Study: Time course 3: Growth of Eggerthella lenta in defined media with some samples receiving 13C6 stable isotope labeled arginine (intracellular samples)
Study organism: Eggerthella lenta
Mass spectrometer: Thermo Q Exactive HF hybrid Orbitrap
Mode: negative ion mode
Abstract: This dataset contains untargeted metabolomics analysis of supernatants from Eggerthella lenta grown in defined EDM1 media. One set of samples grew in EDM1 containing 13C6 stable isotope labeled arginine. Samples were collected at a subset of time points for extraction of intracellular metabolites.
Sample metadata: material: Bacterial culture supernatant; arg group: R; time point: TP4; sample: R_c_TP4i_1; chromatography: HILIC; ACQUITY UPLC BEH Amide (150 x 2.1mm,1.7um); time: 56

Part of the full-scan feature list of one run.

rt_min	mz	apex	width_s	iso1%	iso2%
9.54	178.884	1.2e4	10	-	-
9.54	334.870	1.2e4	3	-	-
9.54	456.847	1.1e4	8	-	-
9.54	368.825	1.1e4	7	-	-
9.54	158.046	1.0e4	4	-	-
9.54	98.974	1.0e4	16	-	-
9.55	176.936	6.2e4	11	-	-
9.55	197.895	1.7e4	11	-	-
9.55	346.843	1.4e4	10	-	-
9.57	114.934	9.1e4	13	-	-
9.57	181.947	8.9e4	10	-	-
9.57	292.924	2.6e4	8	-	-
9.57	390.871	2.4e4	12	-	-
9.57	248.961	1.7e4	25	-	-
9.57	133.014	1.3e4	14	-	-
9.57	128.072	9.9e3	5	-	-
9.58	129.056	9.0e4	106	-	-
9.58	284.916	6.1e4	8	-	-
9.58	336.888	4.7e4	8	-	-
9.58	318.017	3.1e4	3	-	-
9.58	328.985	3.0e4	5	-	-
9.58	279.013	2.9e4	7	-	-
9.58	254.927	2.8e4	8	-	-
9.58	198.918	2.6e4	9	-	-
9.58	352.904	2.2e4	8	-	-
9.58	186.934	2.0e4	11	-	-
9.58	231.995	1.7e4	5	-	-
9.58	322.914	1.6e4	7	-	-
9.58	185.948	1.5e4	10	-	-
9.58	281.009	1.3e4	4	-	-
9.58	240.871	1.1e4	20	-	-
9.58	249.935	1.1e4	10	-	-
9.58	365.098	9.8e3	3	-	-
9.59	232.945	6.2e4	11	-	-
9.59	277.013	4.3e4	5	-	-
9.59	116.037	1.3e4	13	-	-
9.59	404.875	1.2e4	7	-	-
9.59	330.985	1.2e4	7	-	-
9.59	304.875	1.0e4	9	-	-
9.59	300.932	9.9e3	8	-	-
9.60	115.943	3.1e4	11	-	-
9.60	116.951	2.9e4	12	-	-
9.60	237.898	2.3e4	10	-	-
9.60	154.928	2.2e4	11	-	-
9.60	345.001	1.7e4	6	-	-
9.60	113.008	1.6e4	16	-	-
9.60	144.955	1.5e4	25	-	-
9.60	100.952	1.4e4	14	-	-
9.60	382.957	1.3e4	6	-	-
9.60	352.967	1.3e4	6	-	-
9.62	264.882	3.7e4	25	-	-
9.62	197.963	2.4e4	26	-	-
9.62	236.888	1.8e4	26	-	-
9.62	299.919	1.4e4	27	-	-
9.62	238.913	1.3e4	11	-	-
9.63	111.020	1.2e5	35	-	-
9.63	98.025	9.5e4	49	-	-
9.63	347.001	1.2e4	6	-	-
9.65	268.878	1.8e4	12	-	-
9.65	386.842	1.1e4	19	-	-
9.67	146.924	1.2e5	11	10	43
9.67	90.934	1.1e5	5	-	-
9.67	194.924	8.0e4	12	-	-
9.67	266.882	4.4e4	16	-	-
9.67	92.929	4.4e4	9	-	-
9.67	61.997	3.0e4	18	-	-
9.67	148.939	2.6e4	9	-	-
9.67	154.905	2.6e4	12	-	-
9.67	200.890	2.2e4	12	-	-
9.67	340.860	2.1e4	8	-	-
9.67	334.870	2.0e4	16	-	-
9.67	262.912	1.8e4	15	-	-
9.67	342.855	1.7e4	9	-	-
9.67	96.988	1.3e4	11	-	-
9.67	163.913	1.1e4	15	-	-
9.67	218.854	1.1e4	13	-	-
9.67	330.900	1.0e4	17	-	-
9.68	198.895	5.9e4	12	-	-
9.68	226.909	4.2e4	17	-	-
9.68	260.916	4.1e4	16	-	-
9.68	216.881	2.5e4	16	-	-
9.68	209.919	2.5e4	17	-	-
9.68	218.877	1.8e4	16	-	-
9.68	296.872	1.8e4	12	-	-
9.68	211.915	1.5e4	9	-	-
9.68	338.860	1.5e4	15	-	-
9.68	89.926	1.3e4	7	-	-
9.68	346.826	1.3e4	9	-	-
9.69	215.885	1.2e4	16	-	-
9.69	116.934	1.0e4	16	-	-
9.71	344.825	9.8e3	13	-	-
9.72	116.905	2.2e4	35	-	-
9.72	318.854	1.7e4	15	-	-
9.72	116.996	1.4e4	18	-	-
9.72	212.021	1.1e4	12	-	-
9.72	156.900	1.0e4	9	-	-
9.73	328.904	2.4e4	17	-	-
9.76	144.893	1.3e4	13	-	-
9.76	115.917	1.0e4	5	-	-
9.77	90.989	3.7e4	4	-	-
9.77	115.899	2.3e4	4	-	-
9.77	116.907	1.3e4	9	-	-
9.79	91.020	4.8e4	9	-	-
9.79	115.944	3.1e4	18	-	-
9.79	116.952	2.0e4	17	-	-
9.81	147.963	1.0e4	23	-	-
9.84	149.937	3.2e4	39	-	-
9.84	332.870	2.1e4	14	-	-
9.84	112.963	1.2e4	9	-	-
9.84	261.914	1.1e4	9	-	-
9.85	129.976	1.0e5	17	-	-
9.85	326.904	2.0e4	14	-	-
9.85	116.953	1.8e4	10	-	-
9.85	146.934	1.4e4	19	-	-
9.85	143.054	1.3e4	78	-	-
9.85	116.012	1.1e4	30	-	-
9.85	199.893	1.0e4	12	-	-
9.86	193.927	3.5e4	36	-	-
9.86	119.947	3.4e4	26	-	-
9.86	102.957	1.9e4	26	-	-
9.86	148.970	1.8e4	24	-	-
9.86	146.969	1.2e4	7	-	-
9.86	229.901	1.1e4	21	-	-
9.86	128.062	9.8e3	30	-	-
9.88	201.906	3.9e4	26	-	-
9.88	144.957	1.5e4	10	-	-
9.88	113.008	1.3e4	10	-	-
9.89	91.019	4.5e4	9	-	-
9.89	281.872	1.4e4	14	-	-
9.89	121.944	1.3e4	20	-	-
9.89	606.075	1.1e4	3	-	-
9.90	358.976	1.7e4	3	-	-
9.90	336.994	1.4e4	3	-	-
9.91	113.926	1.1e5	22	-	-
9.91	260.999	3.6e4	4	-	-
9.93	90.988	4.8e4	23	-	-
9.93	115.897	3.5e4	23	-	-
9.93	144.891	1.6e4	38	-	-
9.94	259.840	9.6e4	3	-	-
9.94	197.886	2.3e4	4	-	-
9.94	294.831	1.4e4	5	-	-
9.94	294.862	1.4e4	5	-	-
9.94	238.901	1.3e4	9	-	-
9.95	213.880	1.2e5	12	-	-
9.95	179.883	1.1e5	4	-	-
9.95	161.914	1.1e5	7	-	-
9.95	101.934	1.0e5	44	5	-
9.95	98.956	8.1e4	5	-	-
9.95	216.854	7.9e4	5	-	-
9.95	181.938	7.9e4	7	-	-
9.95	136.892	6.0e4	19	-	-
9.95	194.937	5.0e4	5	-	-
9.95	248.922	4.6e4	10	14	-
9.95	164.948	4.1e4	5	-	-
9.95	153.869	4.0e4	6	-	-
9.95	61.987	3.2e4	5	-	-
9.95	61.979	3.1e4	23	-	-
9.95	186.930	2.7e4	9	-	-
9.95	336.859	2.6e4	3	-	-
9.95	237.888	2.4e4	5	-	-
9.95	155.866	2.4e4	6	-	-
9.95	115.945	2.4e4	8	-	-
9.95	159.939	2.2e4	19	-	-
9.95	135.895	2.1e4	12	-	-
9.95	217.854	2.1e4	5	-	-
9.95	264.873	2.1e4	7	-	-
9.95	98.964	1.7e4	4	-	-
9.95	218.905	1.7e4	3	-	-
9.95	100.915	1.7e4	21	-	-
9.95	143.916	1.7e4	17	-	-
9.95	97.960	1.6e4	4	-	-
9.95	314.877	1.5e4	3	-	-
9.95	115.916	1.4e4	15	-	-
9.95	238.892	1.3e4	4	-	-
9.95	214.859	1.3e4	4	-	-
9.95	180.883	1.2e4	5	-	-
9.95	100.953	1.1e4	17	-	-
9.95	200.851	1.1e4	8	-	-
9.95	162.931	1.1e4	30	-	-
9.95	162.914	9.8e3	7	-	-
9.95	164.935	9.8e3	8	-	-
9.97	216.919	5.7e4	8	-	-
9.97	255.822	5.3e4	15	-	-
9.97	257.819	5.0e4	14	-	-
9.97	215.877	4.4e4	12	-	-
9.97	199.851	3.2e4	17	-	-
9.97	316.844	1.9e4	7	-	-
9.97	336.868	1.8e4	5	-	-
9.97	198.885	1.6e4	6	-	-
9.97	314.896	1.6e4	7	-	-
9.97	259.816	1.5e4	6	-	-
9.97	315.834	1.5e4	7	-	-
9.97	254.917	1.3e4	6	-	-
9.97	236.878	1.3e4	7	-	-
9.97	317.830	1.2e4	5	-	-
9.98	245.895	3.3e4	20	-	-
9.98	336.878	1.2e4	12	-	-
9.99	130.051	1.3e5	6	-	-
9.99	113.926	1.0e5	7	-	-
9.99	167.837	1.5e4	12	-	-
